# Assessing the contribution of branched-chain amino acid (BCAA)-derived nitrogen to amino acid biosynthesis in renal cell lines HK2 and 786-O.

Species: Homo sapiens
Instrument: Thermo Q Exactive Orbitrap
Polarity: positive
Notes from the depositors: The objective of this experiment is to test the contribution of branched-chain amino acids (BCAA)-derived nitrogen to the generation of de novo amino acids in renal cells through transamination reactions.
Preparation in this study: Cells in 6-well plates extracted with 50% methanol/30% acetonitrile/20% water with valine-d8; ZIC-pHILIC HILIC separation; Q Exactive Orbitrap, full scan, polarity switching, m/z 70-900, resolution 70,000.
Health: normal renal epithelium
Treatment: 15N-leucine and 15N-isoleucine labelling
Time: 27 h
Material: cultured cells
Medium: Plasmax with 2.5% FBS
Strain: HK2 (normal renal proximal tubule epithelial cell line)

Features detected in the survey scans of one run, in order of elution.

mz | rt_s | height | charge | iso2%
150.037 | 850 | 8.7e4 | - | -
124.087 | 852 | 9.6e5 | - | -
709.645 | 852 | 1.9e5 | - | -
284.888 | 852 | 1.5e5 | - | -
468.388 | 852 | 1.1e5 | - | -
240.170 | 852 | 1.0e5 | - | -
315.157 | 852 | 9.5e4 | - | -
166.049 | 852 | 8.5e4 | - | -
132.076 | 853 | 7.3e5 | - | -
243.157 | 853 | 2.4e5 | - | -
118.086 | 853 | 1.2e5 | - | -
156.101 | 853 | 1.2e5 | - | -
213.638 | 853 | 8.8e4 | - | -
711.932 | 854 | 1.0e5 | - | -
91.054 | 854 | 9.2e4 | - | -
660.665 | 854 | 9.2e4 | - | -
228.268 | 854 | 8.7e4 | - | -
183.077 | 856 | 5.8e5 | - | -
139.049 | 856 | 1.4e5 | - | -
706.507 | 856 | 1.3e5 | 1 | -
115.086 | 858 | 9.4e5 | 1 | -
275.257 | 858 | 1.3e5 | - | -
354.283 | 858 | 1.1e5 | - | -
341.879 | 858 | 1.1e5 | - | -
319.897 | 858 | 1.1e5 | - | -
165.113 | 858 | 1.0e5 | - | -
306.180 | 858 | 9.2e4 | - | -
155.078 | 858 | 8.5e4 | - | -
139.049 | 860 | 1.6e5 | - | -
283.164 | 860 | 1.1e5 | - | -
212.062 | 860 | 1.1e5 | - | -
117.067 | 861 | 2.5e5 | - | -
483.990 | 861 | 2.4e5 | - | -
716.303 | 861 | 1.4e5 | - | -
619.193 | 861 | 1.3e5 | - | -
660.974 | 861 | 1.1e5 | - | -
261.241 | 861 | 9.6e4 | - | -
101.071 | 862 | 9.3e5 | 1 | -
134.094 | 862 | 6.7e5 | - | -
715.305 | 862 | 1.2e5 | - | -
116.083 | 862 | 1.0e5 | - | -
157.097 | 862 | 9.1e4 | - | -
188.091 | 862 | 9.0e4 | - | -
98.984 | 864 | 8.6e5 | - | -
255.096 | 864 | 3.2e5 | - | -
189.134 | 864 | 1.8e5 | - | -
715.387 | 864 | 1.3e5 | - | -
707.220 | 864 | 1.1e5 | - | -
570.455 | 864 | 8.8e4 | - | -
164.091 | 864 | 8.6e4 | - | -
86.096 | 864 | 8.6e4 | - | -
151.096 | 865 | 2.6e5 | - | -
203.006 | 865 | 1.0e5 | - | -
145.105 | 865 | 1.0e5 | - | -
712.788 | 865 | 9.3e4 | - | -
193.133 | 866 | 1.3e5 | - | -
116.107 | 866 | 9.4e4 | - | -
137.059 | 868 | 6.8e5 | - | -
173.080 | 868 | 1.2e5 | - | -
176.989 | 868 | 1.0e5 | - | -
125.096 | 868 | 8.8e4 | - | -
199.179 | 869 | 9.7e4 | - | -
180.101 | 869 | 9.2e4 | - | -
145.097 | 870 | 9.8e4 | - | -
277.198 | 871 | 1.8e5 | - | -
128.107 | 871 | 1.2e5 | - | -
142.086 | 871 | 1.1e5 | - | -
344.226 | 871 | 1.1e5 | - | -
131.117 | 871 | 1.0e5 | - | -
175.143 | 873 | 2.0e5 | - | -
715.470 | 874 | 1.9e5 | - | -
715.636 | 874 | 1.7e5 | - | -
380.335 | 875 | 9.2e4 | - | -
257.148 | 877 | 1.2e5 | - | -
712.216 | 877 | 9.6e4 | - | -
129.077 | 878 | 8.7e4 | - | -
275.103 | 879 | 1.9e5 | - | -
150.026 | 879 | 9.5e4 | - | -
199.179 | 879 | 9.5e4 | - | -
383.216 | 879 | 9.3e4 | - | -
193.094 | 880 | 1.7e5 | - | -
242.157 | 880 | 1.5e5 | - | -
335.156 | 880 | 1.5e5 | - | -
302.146 | 880 | 1.2e5 | - | -
706.793 | 880 | 1.1e5 | - | -
125.090 | 880 | 9.4e4 | - | -
276.070 | 880 | 9.3e4 | - | -
344.057 | 882 | 8.7e5 | 1 | -
216.066 | 882 | 7.6e5 | 1 | -
323.072 | 882 | 6.2e5 | 1 | -
112.050 | 882 | 4.8e5 | - | -
555.144 | 882 | 2.7e5 | 1 | -
212.105 | 882 | 2.0e5 | - | -
227.102 | 882 | 1.5e5 | - | -
618.070 | 882 | 1.5e5 | - | -
345.054 | 882 | 1.3e5 | - | -
338.265 | 882 | 9.4e4 | - | -
209.068 | 882 | 8.9e4 | - | -
304.065 | 883 | 3.9e5 | - | -
212.084 | 883 | 2.0e5 | - | -
148.096 | 883 | 1.2e5 | - | -
132.101 | 883 | 1.1e5 | - | -
706.080 | 883 | 1.1e5 | - | -
315.157 | 883 | 1.1e5 | - | -
98.984 | 884 | 7.9e5 | - | -
212.103 | 884 | 1.7e5 | - | -
279.158 | 886 | 5.7e5 | - | -
617.820 | 886 | 1.6e5 | - | -
706.365 | 886 | 1.4e5 | - | -
220.169 | 886 | 1.3e5 | - | -
706.507 | 886 | 1.1e5 | - | -
216.631 | 887 | 3.7e5 | 2 | -
310.234 | 887 | 3.1e5 | - | -
275.207 | 888 | 1.6e5 | - | -
715.886 | 888 | 9.3e4 | - | -
247.177 | 888 | 8.7e4 | - | -
220.177 | 889 | 1.1e5 | - | -
621.815 | 891 | 1.7e5 | - | -
188.175 | 892 | 2.8e5 | - | -
238.897 | 892 | 1.5e5 | - | -
706.223 | 892 | 1.1e5 | - | -
139.050 | 897 | 1.7e5 | - | -
405.198 | 897 | 1.5e5 | - | -
413.264 | 897 | 1.0e5 | - | -
210.169 | 900 | 1.0e5 | - | -
487.211 | 900 | 8.6e4 | - | -
239.931 | 901 | 1.4e5 | - | -
715.804 | 901 | 9.9e4 | - | -
261.191 | 903 | 1.2e5 | - | -
618.444 | 904 | 2.1e5 | - | -
428.035 | 904 | 1.4e5 | - | -
168.122 | 904 | 9.2e4 | - | -
260.879 | 905 | 1.6e5 | - | -
140.010 | 907 | 3.2e5 | - | -
276.195 | 908 | 9.3e5 | - | -
706.650 | 908 | 1.3e5 | - | -
706.080 | 908 | 1.0e5 | - | -
523.996 | 909 | 1.5e5 | - | -
619.067 | 909 | 1.1e5 | - | -
167.106 | 909 | 1.1e5 | - | -
711.359 | 909 | 9.4e4 | - | -
622.190 | 911 | 1.5e5 | - | -
196.080 | 912 | 2.3e5 | - | -
225.122 | 912 | 8.5e4 | - | -
358.199 | 913 | 7.4e5 | 1 | -
129.102 | 913 | 2.6e5 | - | -
155.117 | 913 | 9.5e4 | - | -
244.117 | 913 | 9.4e4 | - | -
144.065 | 913 | 9.0e4 | - | -
169.094 | 914 | 3.8e5 | - | -
711.214 | 914 | 1.3e5 | - | -
212.126 | 914 | 1.1e5 | - | -
264.158 | 914 | 1.1e5 | - | -
134.081 | 914 | 1.0e5 | - | -
112.075 | 914 | 9.2e4 | - | -
128.070 | 917 | 3.5e5 | - | -
84.080 | 917 | 3.5e5 | - | -
148.109 | 917 | 9.0e4 | - | -
158.081 | 919 | 1.6e5 | - | -
622.314 | 919 | 1.2e5 | - | -
235.153 | 919 | 8.6e4 | - | -
129.065 | 919 | 8.5e4 | - | -
125.107 | 920 | 1.8e5 | - | -
142.122 | 920 | 1.4e5 | - | -
706.365 | 920 | 1.2e5 | - | -
618.444 | 921 | 2.1e5 | - | -
111.055 | 921 | 9.8e4 | - | -
236.148 | 921 | 9.7e4 | - | -
388.252 | 921 | 8.6e4 | - | -
256.165 | 922 | 2.2e5 | - | -
284.196 | 922 | 1.2e5 | - | -
526.429 | 925 | 1.1e5 | - | -
392.286 | 926 | 1.2e5 | - | -
707.078 | 926 | 1.1e5 | - | -
300.200 | 928 | 1.1e5 | - | -
354.284 | 929 | 9.2e4 | - | -
621.691 | 931 | 1.5e5 | - | -
166.097 | 931 | 1.1e5 | - | -
706.792 | 931 | 1.1e5 | - | -
621.191 | 934 | 9.6e4 | - | -
158.165 | 937 | 1.6e5 | - | -
618.071 | 939 | 1.3e5 | - | -
212.065 | 939 | 9.1e4 | - | -
88.075 | 941 | 9.4e5 | - | -
102.127 | 941 | 4.0e5 | - | -
252.162 | 941 | 3.9e5 | 2 | -
129.127 | 941 | 1.4e5 | - | -
190.049 | 942 | 1.8e5 | - | -
171.137 | 944 | 9.3e4 | - | -
709.645 | 944 | 9.0e4 | - | -
617.820 | 944 | 8.9e4 | - | -
146.081 | 945 | 1.2e5 | - | -
189.134 | 949 | 9.5e5 | 1 | -
710.502 | 950 | 2.0e5 | - | -
619.068 | 950 | 9.3e4 | - | -
143.106 | 953 | 1.1e5 | - | -
252.996 | 955 | 7.6e5 | - | -
170.117 | 955 | 1.8e5 | - | -
710.930 | 957 | 1.6e5 | - | -
313.174 | 958 | 1.8e5 | - | -
